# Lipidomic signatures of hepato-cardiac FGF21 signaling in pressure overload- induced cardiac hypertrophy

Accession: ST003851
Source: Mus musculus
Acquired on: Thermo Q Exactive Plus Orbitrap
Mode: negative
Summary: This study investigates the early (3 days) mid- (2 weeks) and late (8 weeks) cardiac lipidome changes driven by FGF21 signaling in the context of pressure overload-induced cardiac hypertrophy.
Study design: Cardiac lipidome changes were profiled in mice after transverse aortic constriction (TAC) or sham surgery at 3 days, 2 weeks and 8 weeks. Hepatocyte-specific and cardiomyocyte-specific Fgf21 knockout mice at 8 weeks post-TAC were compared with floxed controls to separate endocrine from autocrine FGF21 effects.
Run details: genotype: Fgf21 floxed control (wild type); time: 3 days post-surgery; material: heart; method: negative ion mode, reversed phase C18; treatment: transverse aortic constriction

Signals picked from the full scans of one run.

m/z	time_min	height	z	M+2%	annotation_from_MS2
761.5350	8.33	6.3e5	1	-	PG 35:1, C41H79O10P [M-H]-
186.1026	8.35	5.1e5	-	-
838.5980	8.39	3.8e6	1	15
848.5822	8.39	1.1e6	1	14
816.5775	8.40	2.5e6	1	12
833.5549	8.45	5.8e5	-	-
832.5514	8.49	1.1e6	-	-
799.5496	8.49	5.3e5	1	16
774.5461	8.50	2.1e6	1	13
854.5931	8.50	1.7e6	1	14	C46H84NO8P [M+HCOO]-
798.5453	8.52	8.2e5	-	-
818.5719	8.54	1.4e6	1	17	C47H82NO8P [M-H]-
887.5658	8.54	3.7e5	1	-	PI 38:3, C47H85O13P [M-H]-
878.5928	8.57	1.9e8	1	16
776.6011	8.57	1.8e6	1	-
722.5141	8.60	3.2e7	1	11	C41H74NO7P [M-H]-
775.5978	8.61	4.2e6	-	-	SM 36:1;O2, C41H83N2O6P [M+HCOO]-
788.5814	8.61	7.3e5	1	-
822.4396	8.62	3.6e5	1	21
790.5400	8.68	5.2e6	1	13
904.6086	8.68	1.5e6	1	21
848.4548	8.68	6.9e5	1	20
748.5298	8.69	2.6e7	1	12	C43H76NO7P [M-H]-
752.5241	8.69	2.1e6	1	10
766.5401	8.73	9.3e5	1	13
778.5617	8.76	3.5e7	1	11
760.5296	8.77	1.9e6	1	13	C44H76NO7P [M-H]-
836.5816	8.77	3.6e5	1	-
897.4588	8.79	3.9e5	1	-
814.5981	8.81	3.3e5	1	-
774.5456	8.96	5.6e6	1	13	C45H78NO7P [M-H]-
801.6146	9.00	3.5e6	1	13	SM 38:2;O2, C43H85N2O6P [M+HCOO]-
745.5599	9.02	3.4e5	1	-
804.5776	9.04	9.1e7	1	13
698.5141	9.04	1.0e7	1	9	C39H74NO7P [M-H]-
744.5567	9.06	6.8e5	-	-
953.5065	9.07	4.1e5	1	24
159.9744	9.09	4.6e5	-	-
728.5246	9.09	5.3e5	1	-
818.5713	9.10	4.9e5	-	-
582.5110	9.11	3.2e6	1	8
750.5455	9.11	1.4e6	1	-	C43H77NO7P-
760.5297	9.13	6.9e6	-	-	C44H76NO7P [M-H]-
762.5359	9.13	8.7e5	1	-
761.5331	9.16	3.3e6	-	-
724.5295	9.26	1.7e6	1	13	C41H76NO7P [M-H]-
854.5922	9.30	4.0e7	1	15	PC 38:4, C46H84NO8P [M+HCOO]-
888.4721	9.39	4.9e5	-	-
790.5404	9.45	3.9e8	1	14	C45H78NO8P [M-H]-
890.4652	9.45	9.1e6	1	20
788.5463	9.49	1.6e6	1	-
750.5371	9.49	5.3e5	-	-
816.5558	9.51	6.7e6	1	15
880.6083	9.53	8.1e6	1	14
775.5507	9.53	2.8e6	1	13	PG 36:1, C42H81O10P [M-H]-
608.5268	9.56	9.1e5	1	-	C37H70NO5-
690.5089	9.56	7.0e5	1	14	PE 32:0, C37H74NO8P [M-H]-
774.5457	9.56	4.5e5	-	-
939.4701	9.60	6.7e5	1	-
892.6088	9.60	4.8e5	1	19
748.5297	9.64	2.4e6	1	-	C43H76NO7P [M-H]-
862.5979	9.72	2.9e6	1	16
724.5299	9.72	8.0e5	1	-
830.5936	9.73	4.2e7	1	14	PC 36:2, C44H84NO8P [M+HCOO]-
979.5229	9.79	3.6e5	-	-
716.5250	9.83	4.5e6	1	10	PE 34:1, C39H76NO8P [M-H]-
856.6088	9.84	1.4e6	1	-	PC 38:3, C46H86NO8P [M+HCOO]-
804.5567	9.87	4.0e5	1	17
736.5302	9.94	5.0e5	1	12
915.4699	9.99	7.7e5	1	21
892.6087	10.01	3.2e6	1	-	PC 41:6, C49H86NO8P [M+HCOO]-
789.6136	10.01	1.3e6	1	-	SM 37:1;O2, C42H85N2O6P [M+HCOO]-
894.6154	10.04	5.9e5	1	-
581.5271	10.07	4.1e5	-	-
866.4655	10.09	7.7e6	1	17
864.4709	10.09	3.7e5	1	-
766.5407	10.10	1.3e8	1	12
762.5463	10.10	3.8e5	1	-
584.5266	10.16	4.1e5	1	-
762.5672	10.18	3.7e5	-	-
892.4818	10.20	6.9e5	1	14
792.5566	10.22	1.5e7	1	13	PE 40:5, C45H80NO8P [M-H]-
200.8580	10.22	1.1e6	-	-
941.4854	10.25	4.2e5	1	16
804.5567	10.33	1.5e6	1	14	PE 41:6, C46H80NO8P [M-H]-
864.6141	10.33	1.2e6	1	17
258.9009	10.34	3.7e5	-	-
342.8560	10.38	3.6e5	-	-
788.5828	10.39	2.9e6	1	12
906.6250	10.39	8.6e5	1	18	PC 42:6, C50H88NO8P [M+HCOO]-
818.5929	10.40	1.1e6	-	-
819.5966	10.44	5.5e5	1	-
881.6121	10.45	2.0e6	1	8
891.4697	10.45	4.5e5	1	17
880.6087	10.49	3.9e6	-	-
159.9744	10.51	4.3e5	-	-
742.5410	10.54	2.1e7	1	11
764.5828	10.54	1.1e6	1	15
815.6298	10.54	5.3e5	-	-	SM 39:2;O2, C44H87N2O6P [M+HCOO]-
856.6084	10.55	3.4e6	1	15	PC 38:3, C46H86NO8P [M+HCOO]-
842.4655	10.55	1.4e6	1	18
768.5576	10.59	8.1e5	-	-	PE 38:3, C43H80NO8P [M-H]-
875.4734	10.60	6.9e6	-	-
159.9743	10.62	4.4e5	-	-
774.5457	10.63	1.3e8	1	13
750.5451	10.63	2.1e6	1	-
596.5266	10.63	1.8e6	1	10
872.4766	10.63	6.4e5	1	-
769.5605	10.63	3.9e5	1	-
922.4765	10.64	3.3e5	-	-
258.9008	10.64	3.3e5	-	-
874.4706	10.65	1.2e7	-	-
876.4762	10.67	2.2e6	1	6
780.5548	10.67	6.8e5	1	16
800.5610	10.70	2.4e6	1	15	C47H80NO7P [M-H]-
924.4771	10.70	4.8e5	1	-
923.4749	10.73	8.8e5	-	-
904.4819	10.73	3.6e5	1	24
953.4856	10.78	3.7e5	-	-
804.5568	10.79	9.0e6	1	13	PE 41:6, C46H80NO8P [M-H]-
868.6092	10.86	9.4e5	1	15	PC 39:4, C47H86NO8P [M+HCOO]-
790.5986	10.94	1.8e6	1	-
674.5144	11.03	5.0e5	1	-
215.8455	11.04	4.4e5	-	-
199.8504	11.04	3.7e5	-	-
258.9011	11.06	1.2e6	-	-
752.5618	11.09	4.1e5	1	13
201.8583	11.12	7.8e5	1	-
186.1027	11.12	5.8e5	-	-
258.9010	11.14	1.2e6	-	-
780.5564	11.14	6.0e5	1	14
198.8637	11.14	3.7e5	-	-
776.5619	11.15	4.6e6	1	12	C45H80NO7P [M-H]-
200.8581	11.15	3.4e6	-	-
792.5569	11.29	1.6e7	1	13	PE 40:5, C45H80NO8P [M-H]-
941.4856	11.29	6.0e5	1	22
700.5302	11.30	3.8e6	1	-	C39H76NO7P [M-H]-
702.5365	11.33	3.9e5	1	-
768.5565	11.34	3.5e6	1	12	PE 38:3, C43H80NO8P [M-H]-
844.6088	11.37	8.6e5	1	-	PC 37:2, C45H86NO8P [M+HCOO]-
750.5459	11.49	1.5e7	1	11	C43H78NO7P [M-H]-
882.6246	11.50	1.2e6	1	-
899.4749	11.51	7.3e5	1	-
850.4708	11.53	7.7e5	1	24
856.6088	11.53	3.5e5	1	18
803.6302	11.59	2.0e7	1	13	SM 38:1;O2, C43H87N2O6P [M+HCOO]-
906.6248	11.59	1.5e6	1	19	PC 42:6, C50H88NO8P [M+HCOO]-
829.6454	11.59	7.9e5	1	14	SM 40:2;O2, C45H89N2O6P [M+HCOO]-
776.5616	11.63	9.3e6	1	13	C45H80NO7P [M-H]-
780.5561	11.63	3.0e6	1	12
876.4869	11.63	5.9e5	1	21
925.4906	11.64	5.3e5	1	20
816.6138	11.70	3.4e5	1	16
788.5616	11.75	3.4e5	1	-
807.5967	11.79	3.2e6	-	-
806.5935	11.82	7.0e6	-	-
200.8581	11.82	1.2e6	-	-
808.5995	11.82	8.4e5	-	-
258.9010	11.82	4.0e5	-	-
702.5458	11.82	3.8e5	-	-
342.8559	11.87	4.7e5	-	-
818.5722	11.93	4.8e5	1	-	PE 42:6, C47H82NO8P [M-H]-
855.6610	12.03	3.0e6	1	15	SM 42:3;O2, C47H91N2O6P [M+HCOO]-
726.5460	12.06	7.3e6	1	10	C41H78NO7P [M-H]-
752.5612	12.06	9.8e5	1	12
875.4745	12.06	3.9e5	-	-
832.6093	12.14	2.2e7	1	14
829.6461	12.15	4.8e6	1	13	SM 40:2;O2, C45H89N2O6P [M+HCOO]-
756.5562	12.15	3.4e5	-	-
981.5386	12.17	3.3e5	1	-
788.5616	12.20	1.2e6	-	-	C46H80NO7P [M-H]-
778.5772	12.20	7.8e5	1	13
789.5649	12.23	6.2e5	1	-
610.5425	12.30	2.3e6	1	9
794.5723	12.31	2.4e6	1	-	PE 40:4, C45H82NO8P [M-H]-
725.5232	12.31	4.7e5	-	-
724.5204	12.34	8.0e5	-	-
818.5726	12.42	2.8e6	1	13	PE 42:6, C47H82NO8P [M-H]-
215.8454	12.54	4.9e5	-	-
882.6250	12.54	3.8e5	-	-	PC 40:4, C48H88NO8P [M+HCOO]-
718.5410	12.65	1.8e6	1	10	PE 34:0, C39H78NO8P [M-H]-
728.5618	12.65	8.1e5	1	12
199.8503	12.72	5.1e5	-	-
776.5616	12.79	9.4e5	1	12	C45H80NO7P [M-H]-
201.8583	12.82	8.1e5	-	-
258.9011	12.83	1.2e6	-	-
200.8581	12.85	3.6e6	-	-
198.8637	12.85	4.0e5	-	-
637.5618	12.88	1.1e6	-	-
636.5585	12.91	2.8e6	-	-
750.5355	12.91	8.8e5	1	14
212.9103	12.91	3.3e5	-	-
805.6458	12.94	4.7e5	-	-
806.5721	12.96	4.4e5	1	19	PE 41:5, C46H82NO8P [M-H]-
752.5609	12.97	5.8e5	1	-	C43H79NO7P-
744.5569	13.02	1.7e7	1	11
893.4857	13.02	5.0e5	1	18
844.4813	13.03	4.0e5	1	17
858.6244	13.04	1.9e6	1	15	PC 38:2, C46H88NO8P [M+HCOO]-
764.5612	13.07	6.1e5	1	14
